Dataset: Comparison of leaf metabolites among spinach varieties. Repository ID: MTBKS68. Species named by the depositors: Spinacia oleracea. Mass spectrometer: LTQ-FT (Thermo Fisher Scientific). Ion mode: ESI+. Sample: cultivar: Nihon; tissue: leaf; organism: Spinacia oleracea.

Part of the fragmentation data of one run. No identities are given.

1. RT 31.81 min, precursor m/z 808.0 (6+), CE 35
(602.9, 6)
(676.9, 5)
(685.2, 11)
(685.9, 5)
(696.7, 7)
(733.1, 6)
(733.9, 5)
(742.0, 27)
(759.9, 78)
(766.9, 8)
(788.2, 8)
(790.2, 9)
(791.0, 8)
(837.9, 7)
(840.7, 13)
(842.6, 12)
(846.9, 27)
(848.6, 5)
(868.8, 5)
(900.0, 13)
(903.5, 24)
(906.4, 5)
(919.1, 65)
(987.4, 7)
(1012.6, 100)
(1013.3, 43)
(1120.3, 15)
(1121.0, 7)

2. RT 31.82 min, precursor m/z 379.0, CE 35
(310.1, 46)
(311.0, 100)

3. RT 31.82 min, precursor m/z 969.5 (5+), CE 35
(419.4, 5)
(563.8, 3)
(565.0, 4)
(595.2, 6)
(606.3, 6)
(620.6, 12)
(631.3, 2)
(633.0, 4)
(641.9, 3)
(658.2, 6)
(671.8, 6)
(685.4, 4)
(733.0, 3)
(741.8, 17)
(742.6, 10)
(847.7, 4)
(951.7, 3)
(1050.6, 10)
(1114.6, 12)
(1120.7, 100)
(1121.5, 9)
(1134.8, 3)
(1142.5, 6)
(1158.4, 20)
(1207.8, 4)
(1235.2, 9)
(1351.5, 4)
(1482.9, 5)

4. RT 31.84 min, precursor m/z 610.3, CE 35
(174.3, 3)
(175.3, 3)
(195.2, 15)
(196.2, 7)
(224.3, 3)
(225.3, 2)
(236.2, 6)
(237.3, 5)
(333.9, 3)
(349.1, 3)
(365.3, 10)
(366.2, 12)
(368.3, 8)
(369.3, 8)
(380.5, 2)
(397.2, 46)
(398.2, 100)
(405.3, 3)
(435.1, 3)
(436.1, 8)
(437.2, 14)
(448.2, 47)
(449.2, 98)
(577.1, 4)
(578.3, 33)
(592.3, 4)
(593.2, 3)

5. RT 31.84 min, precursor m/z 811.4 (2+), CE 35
(308.4, 3)
(666.2, 16)
(667.0, 8)
(680.3, 61)
(681.0, 16)
(714.1, 3)
(722.4, 4)
(723.1, 16)
(728.0, 8)
(729.0, 2)
(736.7, 100)
(737.6, 51)
(781.0, 2)
(788.5, 27)
(793.6, 9)
(794.4, 4)
(802.2, 3)
(994.4, 2)
(995.4, 2)
(1065.5, 5)
(1066.6, 11)
(1067.5, 2)
(1164.7, 12)
(1165.6, 24)
(1166.5, 8)
(1221.5, 4)
(1222.5, 11)
(1223.4, 2)

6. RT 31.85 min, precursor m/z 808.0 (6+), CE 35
(527.5, 5)
(676.5, 5)
(685.5, 15)
(696.4, 6)
(742.0, 25)
(759.9, 89)
(761.1, 6)
(767.3, 11)
(788.3, 6)
(790.3, 13)
(791.1, 4)
(838.1, 4)
(840.4, 6)
(841.0, 12)
(842.7, 10)
(847.1, 28)
(869.1, 5)
(894.3, 4)
(900.1, 22)
(903.5, 17)
(913.2, 5)
(919.1, 48)
(956.9, 5)
(987.7, 7)
(1012.8, 100)
(1013.9, 5)
(1120.5, 17)
(1369.5, 5)

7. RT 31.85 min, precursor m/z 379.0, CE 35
(310.0, 34)
(311.0, 100)

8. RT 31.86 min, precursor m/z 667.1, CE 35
(230.2, 3)
(269.2, 5)
(305.0, 2)
(323.0, 11)
(330.1, 10)
(345.1, 100)
(553.5, 3)

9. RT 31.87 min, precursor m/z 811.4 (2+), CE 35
(308.2, 2)
(666.1, 14)
(666.9, 5)
(671.7, 2)
(679.9, 14)
(680.6, 49)
(722.8, 12)
(723.5, 5)
(728.2, 6)
(736.4, 29)
(737.1, 100)
(788.5, 25)
(793.4, 9)
(794.1, 6)
(802.5, 2)
(994.5, 4)
(995.4, 5)
(1065.4, 4)
(1066.5, 7)
(1067.6, 3)
(1164.6, 12)
(1165.5, 13)
(1166.5, 4)
(1221.5, 3)
(1222.5, 8)
(1223.6, 3)

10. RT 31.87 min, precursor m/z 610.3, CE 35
(174.2, 3)
(195.2, 20)
(196.2, 5)
(224.1, 2)
(236.2, 9)
(237.3, 4)
(337.3, 2)
(365.2, 12)
(366.3, 12)
(367.2, 3)
(368.2, 9)
(369.2, 10)
(397.2, 71)
(398.2, 100)
(414.3, 2)
(434.2, 2)
(435.4, 3)
(436.3, 10)
(437.1, 14)
(448.2, 84)
(449.2, 97)
(577.3, 10)
(578.3, 31)
(591.9, 6)
(593.1, 4)

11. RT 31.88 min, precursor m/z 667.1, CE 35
(230.1, 2)
(241.2, 2)
(269.1, 5)
(323.1, 12)
(330.1, 10)
(345.0, 100)

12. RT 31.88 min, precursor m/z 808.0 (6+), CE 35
(676.3, 6)
(685.5, 17)
(696.6, 7)
(733.1, 8)
(734.0, 5)
(741.7, 18)
(742.4, 10)
(759.8, 52)
(761.8, 5)
(767.3, 11)
(788.1, 6)
(790.4, 6)
(791.4, 7)
(838.2, 5)
(840.7, 13)
(842.8, 8)
(846.7, 9)
(847.4, 13)
(900.1, 22)
(903.6, 27)
(904.6, 6)
(918.8, 23)
(919.4, 19)
(963.2, 5)
(987.2, 6)
(1012.8, 100)
(1072.4, 6)
(1120.6, 14)

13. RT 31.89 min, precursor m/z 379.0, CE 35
(310.0, 35)
(311.0, 100)

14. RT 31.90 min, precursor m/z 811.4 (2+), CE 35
(308.3, 2)
(456.0, 2)
(665.9, 4)
(666.6, 14)
(672.0, 2)
(680.2, 48)
(680.9, 12)
(722.9, 17)
(727.8, 3)
(728.6, 4)
(736.7, 100)
(737.4, 37)
(788.4, 24)
(793.2, 6)
(794.0, 8)
(795.0, 2)
(802.2, 3)
(994.6, 3)
(1065.6, 5)
(1066.5, 9)
(1067.5, 3)
(1164.5, 8)
(1165.6, 22)
(1166.5, 8)
(1221.6, 5)
(1222.4, 9)
(1223.5, 4)
(1359.6, 2)

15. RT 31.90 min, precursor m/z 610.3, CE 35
(195.1, 14)
(196.2, 6)
(224.2, 3)
(236.2, 6)
(237.2, 2)
(337.0, 2)
(348.2, 2)
(365.2, 9)
(366.1, 13)
(368.2, 7)
(369.3, 7)
(397.2, 56)
(398.2, 100)
(414.3, 2)
(435.2, 4)
(436.2, 10)
(437.1, 10)
(448.2, 65)
(449.2, 83)
(577.3, 5)
(578.2, 32)
(592.2, 5)
(593.3, 3)

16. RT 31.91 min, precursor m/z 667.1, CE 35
(230.1, 2)
(269.1, 5)
(323.1, 11)
(330.1, 10)
(345.1, 100)

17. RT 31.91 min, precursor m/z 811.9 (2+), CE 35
(308.2, 3)
(666.6, 12)
(667.3, 3)
(680.1, 24)
(680.8, 38)
(681.5, 11)
(722.7, 4)
(723.4, 12)
(728.6, 5)
(736.7, 30)
(737.4, 100)
(738.5, 2)
(788.8, 20)
(789.5, 6)
(794.1, 11)
(795.0, 3)
(995.4, 3)
(996.5, 2)
(1065.5, 3)
(1066.4, 3)
(1067.5, 5)
(1164.5, 6)
(1165.5, 12)
(1166.5, 11)
(1167.5, 4)
(1222.6, 5)
(1223.6, 7)

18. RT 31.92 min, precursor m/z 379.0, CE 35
(310.0, 32)
(310.9, 100)

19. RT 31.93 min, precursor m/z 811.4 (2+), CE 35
(308.2, 2)
(666.1, 9)
(666.8, 5)
(671.4, 2)
(680.3, 48)
(681.5, 2)
(722.8, 15)
(727.8, 4)
(728.6, 3)
(736.9, 100)
(738.0, 3)
(788.4, 18)
(793.3, 3)
(794.0, 4)
(994.5, 3)
(995.4, 3)
(1065.5, 4)
(1066.5, 5)
(1164.5, 7)
(1165.5, 15)
(1166.5, 6)
(1221.5, 3)
(1222.5, 7)
(1223.5, 3)

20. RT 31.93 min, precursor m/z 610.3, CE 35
(174.2, 4)
(195.2, 20)
(196.2, 4)
(224.2, 3)
(236.2, 7)
(237.3, 4)
(337.2, 3)
(365.2, 7)
(366.3, 12)
(368.2, 12)
(369.3, 9)
(397.2, 80)
(398.2, 100)
(434.2, 2)
(435.3, 4)
(436.2, 11)
(437.2, 13)
(448.2, 82)
(449.2, 90)
(577.2, 13)
(578.2, 29)
(592.4, 4)
(593.4, 3)

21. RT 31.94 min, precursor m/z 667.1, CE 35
(230.2, 3)
(241.2, 2)
(269.1, 5)
(305.0, 2)
(323.0, 13)
(330.1, 9)
(345.1, 100)

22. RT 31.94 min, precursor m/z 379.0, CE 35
(310.1, 45)
(311.0, 100)

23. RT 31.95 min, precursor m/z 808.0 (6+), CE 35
(602.7, 15)
(629.0, 6)
(676.7, 7)
(680.5, 6)
(685.2, 12)
(718.5, 8)
(732.9, 7)
(741.9, 28)
(742.7, 6)
(759.9, 83)
(767.4, 15)
(790.2, 7)
(791.2, 6)
(838.0, 6)
(840.7, 20)
(846.8, 34)
(847.7, 8)
(899.5, 9)
(900.3, 8)
(903.3, 15)
(903.9, 15)
(919.0, 43)
(963.2, 7)
(987.3, 6)
(1012.9, 100)
(1014.1, 7)
(1050.5, 8)
(1120.5, 23)

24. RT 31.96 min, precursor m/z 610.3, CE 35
(174.3, 2)
(192.1, 2)
(195.1, 18)
(196.2, 6)
(236.2, 8)
(237.2, 4)
(337.3, 2)
(365.2, 11)
(366.3, 16)
(368.2, 6)
(369.2, 9)
(380.2, 2)
(381.2, 2)
(397.2, 63)
(398.2, 99)
(434.2, 2)
(435.4, 4)
(436.2, 6)
(437.2, 13)
(448.2, 69)
(449.2, 100)
(577.5, 11)
(578.3, 33)
(592.3, 5)
(593.4, 3)

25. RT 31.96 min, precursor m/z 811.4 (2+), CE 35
(308.2, 2)
(666.2, 10)
(666.9, 3)
(671.6, 2)
(680.4, 50)
(681.4, 2)
(722.8, 11)
(723.5, 3)
(728.0, 6)
(736.9, 100)
(737.9, 4)
(788.3, 10)
(788.9, 8)
(793.2, 4)
(794.0, 7)
(994.5, 2)
(995.5, 3)
(1065.5, 5)
(1066.5, 6)
(1164.5, 7)
(1165.6, 12)
(1166.5, 4)
(1221.6, 3)
(1222.5, 7)
(1223.5, 3)

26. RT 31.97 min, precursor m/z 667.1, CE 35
(269.0, 4)
(305.1, 2)
(323.1, 11)
(330.1, 9)
(345.1, 100)

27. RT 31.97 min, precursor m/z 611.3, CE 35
(174.2, 3)
(192.1, 4)
(195.1, 16)
(196.1, 12)
(197.0, 4)
(236.2, 8)
(237.2, 9)
(337.3, 3)
(365.3, 4)
(366.3, 8)
(367.3, 12)
(368.3, 6)
(369.2, 12)
(370.2, 8)
(397.2, 46)
(398.3, 85)
(399.3, 84)
(436.2, 7)
(437.2, 14)
(438.2, 17)
(448.2, 26)
(449.2, 84)
(450.2, 100)
(562.3, 5)
(578.3, 7)
(579.3, 40)
(593.2, 7)
(594.2, 4)

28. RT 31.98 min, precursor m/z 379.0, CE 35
(310.1, 43)
(311.0, 100)

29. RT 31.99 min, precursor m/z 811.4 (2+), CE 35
(308.2, 3)
(456.2, 2)
(666.2, 14)
(667.0, 4)
(680.2, 50)
(681.0, 14)
(722.7, 13)
(723.4, 4)
(727.7, 3)
(728.5, 3)
(736.7, 100)
(737.4, 25)
(738.0, 3)
(788.2, 17)
(789.0, 7)
(793.2, 5)
(794.0, 6)
(802.1, 3)
(994.5, 2)
(995.5, 3)
(1065.5, 5)
(1066.5, 6)
(1067.5, 2)
(1164.5, 13)
(1165.5, 15)
(1166.5, 4)
(1221.6, 3)
(1222.5, 8)

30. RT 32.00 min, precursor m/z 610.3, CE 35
(174.2, 2)
(195.1, 16)
(196.1, 5)
(224.2, 2)
(236.2, 7)
(237.2, 4)
(336.2, 2)
(337.2, 2)
(365.3, 10)
(366.2, 12)
(368.3, 6)
(369.2, 8)
(397.2, 54)
(398.2, 100)
(435.3, 3)
(436.2, 9)
(437.2, 13)
(448.2, 57)
(449.2, 98)
(561.2, 2)
(577.2, 6)
(578.2, 35)
(592.2, 5)
(593.3, 4)

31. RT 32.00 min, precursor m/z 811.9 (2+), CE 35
(666.0, 8)
(667.0, 9)
(680.2, 17)
(680.9, 41)
(723.2, 14)
(724.2, 3)
(728.8, 4)
(736.6, 29)
(737.4, 100)
(738.5, 3)
(788.8, 17)
(789.4, 5)
(794.0, 15)
(996.5, 3)
(1065.5, 3)
(1066.4, 6)
(1067.4, 4)
(1164.6, 6)
(1165.5, 10)
(1166.5, 11)
(1167.4, 2)
(1222.4, 3)
(1223.6, 4)

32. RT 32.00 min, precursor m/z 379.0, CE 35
(309.9, 27)
(310.9, 100)

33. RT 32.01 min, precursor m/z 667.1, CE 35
(230.1, 2)
(241.1, 2)
(259.2, 2)
(269.2, 4)
(304.9, 3)
(323.0, 12)
(330.1, 11)
(345.1, 100)

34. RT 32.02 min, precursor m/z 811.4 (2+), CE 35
(308.2, 2)
(666.2, 15)
(667.0, 2)
(680.2, 34)
(681.0, 18)
(722.8, 12)
(723.6, 3)
(728.1, 6)
(736.9, 100)
(737.9, 4)
(788.5, 20)
(793.6, 9)
(794.5, 3)
(995.4, 5)
(1065.5, 5)
(1066.5, 5)
(1164.6, 10)
(1165.5, 13)
(1166.6, 5)
(1221.5, 3)
(1222.6, 7)
(1223.5, 3)

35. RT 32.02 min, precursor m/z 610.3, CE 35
(174.2, 3)
(192.3, 3)
(195.1, 20)
(196.1, 6)
(224.3, 4)
(236.2, 7)
(237.1, 4)
(336.3, 2)
(348.1, 2)
(365.2, 10)
(366.3, 14)
(368.1, 10)
(369.2, 11)
(397.2, 84)
(398.2, 100)
(434.3, 2)
(436.2, 14)
(437.2, 11)
(448.2, 98)
(449.2, 99)
(577.4, 12)
(578.3, 34)
(592.3, 3)
(593.2, 3)

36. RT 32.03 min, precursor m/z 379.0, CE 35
(310.0, 32)
(311.0, 100)

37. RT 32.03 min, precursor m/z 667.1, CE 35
(230.2, 2)
(241.1, 2)
(269.1, 6)
(305.1, 3)
(323.1, 13)
(330.2, 9)
(345.1, 100)

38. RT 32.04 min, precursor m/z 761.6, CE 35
(241.2, 32)
(275.0, 41)
(329.5, 79)
(413.3, 59)
(423.1, 25)
(479.0, 58)
(501.1, 16)
(504.4, 82)
(505.4, 51)
(575.6, 25)
(580.1, 22)
(598.6, 25)
(620.7, 52)
(628.0, 53)
(631.3, 77)
(632.5, 54)
(717.3, 26)
(720.2, 26)
(725.2, 60)
(729.2, 81)
(730.6, 20)
(735.0, 100)
(743.4, 54)
(744.4, 28)

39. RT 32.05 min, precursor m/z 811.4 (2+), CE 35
(308.2, 2)
(456.2, 4)
(665.7, 3)
(666.3, 13)
(667.1, 4)
(680.3, 66)
(681.4, 4)
(722.8, 14)
(723.5, 5)
(727.9, 5)
(736.8, 100)
(737.4, 35)
(788.3, 20)
(789.1, 8)
(793.7, 9)
(794.5, 2)
(802.1, 2)
(995.5, 5)
(1065.7, 4)
(1066.5, 7)
(1067.5, 3)
(1164.5, 12)
(1165.5, 21)
(1166.6, 7)
(1221.5, 3)
(1222.5, 7)
(1223.7, 3)
(1359.7, 2)

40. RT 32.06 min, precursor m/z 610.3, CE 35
(174.1, 4)
(195.1, 21)
(196.1, 6)
(224.2, 3)
(236.1, 8)
(237.2, 4)
(337.2, 3)
(348.3, 2)
(365.2, 12)
(366.2, 15)
(368.2, 9)
(369.2, 10)
(397.2, 86)
(398.2, 91)
(414.3, 3)
(434.2, 3)
(435.3, 3)
(436.2, 13)
(437.2, 12)
(448.2, 100)
(449.2, 94)
(577.3, 12)
(578.2, 36)
(592.3, 4)
(593.3, 4)

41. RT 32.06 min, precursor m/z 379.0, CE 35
(310.0, 31)
(311.0, 100)

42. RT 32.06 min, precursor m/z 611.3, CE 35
(175.3, 3)
(195.0, 12)
(196.2, 9)
(197.2, 5)
(236.3, 5)
(237.3, 5)
(337.3, 3)
(354.1, 3)
(365.2, 4)
(366.2, 12)
(367.3, 17)
(368.2, 6)
(369.2, 7)
(370.3, 8)
(397.2, 43)
(398.2, 63)
(399.2, 78)
(435.1, 4)
(436.2, 6)
(437.2, 11)
(438.1, 13)
(448.3, 22)
(449.3, 73)
(450.2, 100)
(578.4, 8)
(579.3, 43)
(593.1, 6)
(594.2, 6)

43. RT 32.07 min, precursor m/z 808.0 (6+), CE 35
(602.6, 10)
(685.4, 23)
(696.6, 13)
(718.0, 10)
(733.0, 10)
(742.1, 33)
(743.0, 5)
(759.8, 83)
(767.3, 17)
(791.5, 5)
(840.5, 18)
(841.1, 6)
(847.1, 32)
(868.9, 6)
(897.3, 5)
(900.0, 9)
(903.6, 30)
(904.4, 7)
(919.1, 66)
(963.3, 7)
(987.6, 11)
(1012.8, 100)
(1013.7, 10)
(1072.4, 6)
(1120.4, 18)
(1121.1, 11)
(1369.8, 6)
(1482.6, 7)

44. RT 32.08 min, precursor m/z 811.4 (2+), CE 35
(308.3, 3)
(439.2, 4)
(456.3, 2)
(665.7, 3)
(666.5, 18)
(680.2, 62)
(681.0, 17)
(722.4, 3)
(723.0, 15)
(727.8, 6)
(728.6, 4)
(736.7, 100)
(737.4, 40)
(779.7, 3)
(788.5, 28)
(793.6, 8)
(794.4, 3)
(802.0, 4)
(994.4, 3)
(995.4, 6)
(1065.6, 5)
(1066.5, 11)
(1164.5, 13)
(1165.5, 21)
(1166.6, 6)
(1221.7, 4)
(1222.5, 8)
(1223.5, 3)

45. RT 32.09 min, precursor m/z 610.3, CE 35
(174.1, 2)
(192.2, 2)
(195.1, 16)
(196.2, 5)
(224.2, 3)
(236.2, 7)
(237.2, 5)
(337.2, 2)
(354.2, 2)
(365.1, 6)
(366.2, 12)
(367.4, 3)
(368.1, 5)
(369.1, 11)
(397.2, 40)
(398.2, 100)
(399.3, 2)
(435.1, 2)
(436.1, 7)
(437.1, 7)
(448.2, 43)
(449.2, 89)
(578.3, 34)
(592.3, 3)

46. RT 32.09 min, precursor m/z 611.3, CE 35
(175.2, 6)
(195.1, 18)
(196.2, 10)
(197.3, 4)
(225.1, 5)
(236.2, 11)
(237.3, 6)
(365.2, 7)
(366.2, 11)
(367.2, 12)
(368.2, 8)
(369.2, 10)
(370.3, 11)
(397.2, 35)
(398.2, 69)
(399.3, 85)
(435.2, 4)
(436.2, 6)
(437.1, 12)
(438.2, 12)
(448.2, 28)
(449.2, 77)
(450.2, 100)
(562.3, 5)
(578.3, 6)
(579.2, 42)
(593.3, 6)
(594.4, 5)

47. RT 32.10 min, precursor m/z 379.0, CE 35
(310.0, 29)
(311.0, 100)

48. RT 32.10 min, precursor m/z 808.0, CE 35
(527.5, 7)
(593.6, 6)
(602.7, 6)
(620.3, 5)
(629.1, 14)
(642.2, 4)
(671.7, 4)
(675.2, 6)
(676.5, 5)
(680.3, 9)
(685.2, 21)
(686.0, 6)
(696.3, 9)
(697.1, 5)
(727.7, 4)
(733.1, 18)
(734.5, 7)
(741.9, 50)
(755.3, 5)
(759.9, 100)
(760.7, 4)
(766.2, 4)
(767.1, 29)
(767.9, 4)
(780.5, 11)
(787.9, 8)
(790.5, 8)
(791.5, 5)

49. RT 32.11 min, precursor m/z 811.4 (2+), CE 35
(308.2, 3)
(456.3, 2)
(665.8, 2)
(666.4, 14)
(680.2, 49)
(680.9, 17)
(723.0, 20)
(728.1, 5)
(736.8, 100)
(737.4, 28)
(788.3, 18)
(789.0, 6)
(789.6, 3)
(793.7, 13)
(794.5, 2)
(802.0, 3)
(994.4, 5)
(995.5, 5)
(1065.4, 4)
(1066.4, 9)
(1164.5, 9)
(1165.6, 22)
(1166.6, 8)
(1221.6, 3)
(1222.6, 8)
(1223.5, 2)

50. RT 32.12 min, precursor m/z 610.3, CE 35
(195.1, 17)
(196.2, 5)
(224.1, 2)
(236.2, 7)
(237.2, 4)
(337.2, 3)
(365.2, 12)
(366.2, 15)
(368.3, 8)
(369.3, 8)
(381.2, 3)
(397.2, 65)
(398.2, 100)
(414.2, 3)
(435.2, 3)
(436.1, 13)
(437.1, 11)
(448.2, 73)
(449.2, 92)
(577.4, 6)
(578.3, 36)
(592.2, 6)
(593.2, 4)

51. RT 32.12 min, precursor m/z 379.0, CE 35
(310.0, 33)
(311.0, 100)
